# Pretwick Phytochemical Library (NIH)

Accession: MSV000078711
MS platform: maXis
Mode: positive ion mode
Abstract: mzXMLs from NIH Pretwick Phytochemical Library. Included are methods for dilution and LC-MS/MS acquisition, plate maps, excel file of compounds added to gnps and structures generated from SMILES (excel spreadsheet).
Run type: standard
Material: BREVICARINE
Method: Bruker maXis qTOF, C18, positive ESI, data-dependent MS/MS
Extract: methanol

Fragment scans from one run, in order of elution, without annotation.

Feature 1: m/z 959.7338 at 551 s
226.9490	999
158.9651	446
621.4807	413
364.9310	405
242.9254	388
285.0117	371
324.8386	363
301.2155	355
201.1536	339
601.1830	339
566.9029	330
298.8679	322
329.2403	322
312.3103	314
333.9516	314
379.9325	314
420.8916	314
533.1785	314
317.2006	305
517.0797	305
849.4765	305
362.9264	297
370.3880	297
414.8311	297
430.9109	289
598.8235	289
194.0284	272
328.0280	272

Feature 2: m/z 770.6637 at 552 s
226.9491	999
362.9246	539
279.0973	230
683.1468	218
435.8676	214
158.9602	206
264.9331	198
430.9066	198
298.8644	194
596.8916	194
118.8796	190
435.3691	190
242.9254	186
298.9711	174
737.3978	174
127.0712	170
135.8899	170
601.4807	163
132.1712	155
661.6785	151
768.5359	151
345.1846	147
181.9471	139
371.1506	139
566.8981	135
634.4175	135
721.2309	135
294.9276	131

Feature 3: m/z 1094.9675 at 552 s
226.9547	999
158.9669	799
306.8965	461
267.0852	369
566.8981	369
216.9135	315
674.7303	315
190.0679	307
362.9415	284
424.8811	284
442.8551	284
509.3429	284
242.9223	277
974.7990	277
942.7061	269
217.0688	254
537.3732	254
1093.2593	254
418.8639	246
1067.0590	238
540.7881	230
662.7079	230
1031.9023	230
270.9731	223
583.8979	223
935.4484	223
1093.1432	223
991.7999	215

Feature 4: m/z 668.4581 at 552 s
283.2624	999
226.9513	652
311.2924	520
158.9628	465
356.9831	368
435.2778	368
298.8025	361
312.3068	354
666.5766	340
474.8065	333
598.3950	333
227.1229	326
557.6438	319
242.8137	291
666.8387	291
418.8232	284
483.1650	278
190.9194	270
312.3420	264
267.1242	257
491.1818	243
261.9161	236
665.4261	236
313.2889	222
329.2295	222
381.3381	222
284.2627	215
362.9301	215

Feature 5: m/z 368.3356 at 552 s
355.2817	999
183.8230	795
263.1286	795
324.3309	795
165.9500	629
352.2085	610
325.3194	518
341.9347	203

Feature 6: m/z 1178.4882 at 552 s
226.9542	999
294.9417	652
430.9169	627
362.9351	537
498.9058	438
365.0831	413
435.1864	413
491.2744	396
288.0808	371
481.5783	371
242.9176	363
122.9257	355
586.4785	355
713.7356	355
379.0020	347
573.9616	347
129.9724	339
978.7238	339
258.8940	322
290.9864	322
537.4071	322
158.9610	314
590.8291	305
485.1751	297
378.9184	281
337.6643	272
624.8492	272
884.8854	272

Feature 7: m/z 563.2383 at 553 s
542.9677	999
158.9610	650
226.9473	639
450.8233	592
109.0740	569
542.6458	511
561.3488	500
281.2947	476
222.9403	465
560.3638	418
371.1546	407
561.4384	407
298.3349	372
357.1412	372
295.0200	337
560.2931	290
561.3892	267
228.9081	174
283.3309	128
192.8397	58
351.2889	58

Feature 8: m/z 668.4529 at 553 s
311.2928	999
312.2961	714
226.9503	320
283.2636	272
158.9619	260
339.3452	251
385.2619	195
311.3756	190
284.2913	186
106.9457	177
664.9336	177
665.4161	177
665.4619	173
284.2617	169
434.7840	169
313.2749	164
121.0135	156
265.7664	156
270.1089	156
665.5958	151
357.3556	138
309.2055	134
507.2700	130
626.0141	130
243.9377	125
334.1627	125
175.9280	121
331.0123	112

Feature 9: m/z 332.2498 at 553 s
240.2641	999
274.1043	481
119.0858	407
218.9084	407
152.1461	389
147.8562	379
165.8732	314
316.1878	305
131.8648	296
174.8737	296
230.8726	250
168.1597	166
240.9504	148

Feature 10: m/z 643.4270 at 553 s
121.0144	999
575.3358	598
152.1437	562
420.8460	490
391.3121	473
262.9221	446
610.8595	446
286.2866	437
375.2184	437
487.3257	410
242.9270	401
226.9491	392
283.2600	392
123.0118	384
619.4088	375
155.0145	366
216.9956	366
158.9643	357
284.2596	357
516.8491	357
312.2928	348
373.3044	348
492.8286	348
122.0161	339
171.0210	330
238.9113	330
371.1508	303
572.6465	303

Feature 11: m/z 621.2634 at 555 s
619.0429	999
376.8897	858
158.9670	765
586.6669	702
601.3289	702
618.3445	702
441.7086	687
227.9757	671
619.4092	671
298.9094	640
235.9290	562
287.0584	562
564.6310	562
340.3579	546
354.7827	531
377.8485	515
129.9884	484
472.4549	468
570.5722	468
210.8423	437
619.4635	437
414.8577	421
431.8220	421
618.4237	375
473.0997	359
216.9136	219
531.4249	203
192.9268	156

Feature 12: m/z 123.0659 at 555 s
107.0718	999
106.0643	504
121.0858	394
108.0766	353
114.0388	313

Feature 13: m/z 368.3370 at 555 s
252.7349	999
300.1838	906
187.1408	795
324.3267	721
133.9712	684
301.7099	92

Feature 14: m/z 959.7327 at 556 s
158.9608	999
538.7675	448
200.9476	440
204.0431	408
378.8935	384
266.9681	368
703.5484	368
373.0549	360
603.5619	360
139.9191	352
302.9451	352
320.3418	352
308.8905	344
641.1778	344
742.6766	344
471.6849	336
242.9192	320
320.8478	304
380.9029	304
577.5193	304
216.9164	296
226.9505	296
302.8862	296
437.8602	288
352.8924	280
563.8223	272
956.8376	272
276.1542	264

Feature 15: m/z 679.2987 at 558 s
597.2802	999
226.9448	940
677.4725	921
649.3419	901
675.3297	882
289.2607	803
434.1654	784
318.8578	764
603.4294	666
248.9174	627
337.1011	627
467.3118	588
648.3737	568
346.9912	549
311.2839	529
665.6978	529
270.9727	490
289.1693	490
404.9209	490
259.9100	470
368.8190	353
603.4636	353
243.9810	137
164.9796	98

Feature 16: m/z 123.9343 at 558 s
107.0732	999
108.0764	525

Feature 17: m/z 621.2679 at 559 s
210.9141	999
246.8836	934
523.2339	912
348.1263	890
429.2855	868
130.9884	847
314.7520	847
109.1050	717
480.7307	717
464.4076	695
507.1840	608
412.8203	586
406.1270	564
295.6865	543
159.8008	500
491.7944	456
617.5714	412
404.3361	304

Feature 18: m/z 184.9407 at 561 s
114.9587	999
171.1042	646
128.9591	555
115.0549	494
133.0833	484
159.9771	474
118.9663	464
126.9699	464
100.9562	373
98.9644	343
148.9593	343
155.0614	333
150.9553	313
116.9675	303
98.9921	293
99.0555	212
99.0416	151
99.0159	131

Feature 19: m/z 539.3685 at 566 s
395.4816	999
273.1725	887
368.0744	737
426.1744	724
404.4848	674
189.1417	637
377.4577	637
289.9553	612
331.7622	612
150.9676	599
442.4720	599
462.9170	599
162.0024	587
214.9103	587
339.4148	575
413.9053	575
278.0692	549
298.9126	549
417.9236	549
95.0811	537
484.7018	537
235.9013	524
321.9206	524
396.3448	524
344.8557	512
381.8241	512
309.8742	500
175.9860	487

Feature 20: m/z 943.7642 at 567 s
711.5044	999
574.3624	959
311.0455	919
582.1825	899
683.5892	899
866.5517	899
696.2712	879
901.9943	859
643.3265	819
260.0257	799
477.2035	739
779.0882	739
363.8673	679
211.1399	659
469.5651	659
232.8818	639
850.9275	639
598.3270	619
586.0257	599
475.1059	539
491.0011	400
657.7273	400
827.7319	400
274.9550	360
766.5787	260
594.8004	100

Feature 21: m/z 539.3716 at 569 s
395.4809	999
95.0152	461
170.9741	391
138.1192	378
470.1085	378
413.9336	352
396.3011	340
361.9488	333
377.9721	333
209.2442	327
480.5002	327
362.3313	307
150.9627	295
196.9055	295
376.3217	295
484.7149	295
424.4800	288
162.0075	282
478.3126	282
364.7485	275
365.0146	275
442.4808	269
266.8507	263
166.0218	256
185.9446	256
229.9325	256
330.9687	256
366.8878	256

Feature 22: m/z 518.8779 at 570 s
417.9112	999
329.3304	980
475.7912	980
232.9243	962
367.7879	962
456.8222	943
428.2886	925
367.2575	906
435.0493	906
453.9469	906
381.8628	870
229.0766	851
332.1355	851
346.2502	833
359.2578	796
364.7104	796
95.0035	777
374.8289	777
393.9076	759
507.9108	759
302.8168	740
346.7726	721
380.8406	721
506.7364	721
361.8199	703
386.8336	703
413.9204	684
443.1104	684

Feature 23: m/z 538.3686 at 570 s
265.1177	999
150.9748	983
395.9167	938
369.8748	907
244.7807	860
333.8097	815
344.8665	815
386.4706	784
447.3014	784
405.2455	753
185.9554	738
218.9050	738
328.3019	738
328.4029	707
390.3292	692
404.4810	692
336.7761	676
253.0352	661
368.9759	661
413.3020	661
492.2585	661
201.8485	645
424.7743	645
396.8479	630
418.8393	630
453.0103	630
179.9926	615
434.4102	615

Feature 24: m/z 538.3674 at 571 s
119.9605	999
519.3766	919
297.1706	886
446.4853	870
395.4882	854
337.1452	838
404.3047	838
451.4741	822
463.8123	822
377.4615	806
438.7726	806
306.7988	790
417.1752	790
395.9774	774
166.0295	741
185.9446	725
329.9701	725
344.9738	725
432.0409	725
256.9730	709
289.9044	709
386.4659	709
456.7373	709
393.8484	693
404.4848	693
361.7633	677
380.8990	660
204.9021	644

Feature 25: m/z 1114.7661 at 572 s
194.0333	999
196.0327	557
195.0367	220
869.8412	137
752.8644	116
886.5023	99
192.0210	95
796.5555	95
151.0385	81
176.0282	75
881.0176	70
983.8921	70
213.9980	68
595.0162	68
551.3825	66
756.8726	66
1023.9835	66
176.1920	62
922.9933	62
181.0007	58
195.8596	58
893.5203	58
1004.9857	58
497.7581	56
908.1310	56
1050.7451	56
1050.4741	54
686.7250	52

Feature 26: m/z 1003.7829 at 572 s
944.0110	999
784.7310	710
860.0663	672
485.8329	504
728.6202	467
773.5261	467
233.1673	458
733.7004	458
524.2366	448
677.9859	401
114.0557	392
726.6339	383
470.8337	373
752.6133	364
436.9777	336
527.2256	327
888.5656	318
472.3594	308
474.8325	299
244.9240	280
646.7736	252
944.0753	252
154.1015	215
999.8439	205
749.3682	196
921.9717	177
950.0040	177
829.6796	84

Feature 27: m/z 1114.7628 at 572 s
194.0347	999
196.0337	467
195.0380	160
884.1696	124
177.9931	122
804.2248	120
204.0271	117
555.5265	109
868.1990	106
938.0742	106
165.0156	102
193.0871	102
166.9669	100
174.8026	97
132.0408	91
173.9695	86
653.7267	86
922.0025	86
534.7700	84
615.0478	84
150.0106	82
636.7560	82
192.0214	80
124.0803	77
197.0432	77
695.1375	75
947.8649	75
202.0155	73

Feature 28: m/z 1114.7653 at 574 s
194.0332	999
196.0322	659
195.0367	129
1025.1306	129
176.0230	112
596.8529	101
153.8842	95
193.9370	94
181.7781	90
876.6992	86
688.5990	84
149.0371	83
922.0662	83
106.0522	77
204.0289	77
739.7347	77
927.0372	77
127.9542	73
453.9515	73
175.0737	72
147.0032	70
933.4472	70
616.9149	66
847.1349	66
922.7035	62
192.0159	61
642.5696	57
162.1976	55

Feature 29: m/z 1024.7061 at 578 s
1001.9496	999
1003.9268	828
985.9135	606
442.4948	478
821.5645	427
943.9620	418
721.6047	384
543.9720	376
822.2949	367
304.8878	359
1002.9533	359
408.8512	350
883.6598	341
1022.9452	333
385.1561	324
759.6124	324
841.3861	324
820.5893	316
1002.0724	316
463.0886	307
733.9534	299
1010.7918	299
922.9808	290
923.0291	290
533.2747	273
1007.4916	273
524.3412	265
722.4924	265

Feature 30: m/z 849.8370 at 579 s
807.9924	999
150.0567	519
330.8237	490
808.0672	481
698.0310	452
371.8640	443
682.6263	424
809.0002	415
344.2126	405
772.5961	396
263.0930	386
588.0118	386
632.1033	386
624.7643	377
390.2308	368
695.1577	358
429.1127	320
265.7402	311
604.6671	311
128.1072	302
179.9952	302
649.0884	292
431.9497	283
808.9549	254
478.2688	245
717.1262	245
523.9402	236
534.6774	236
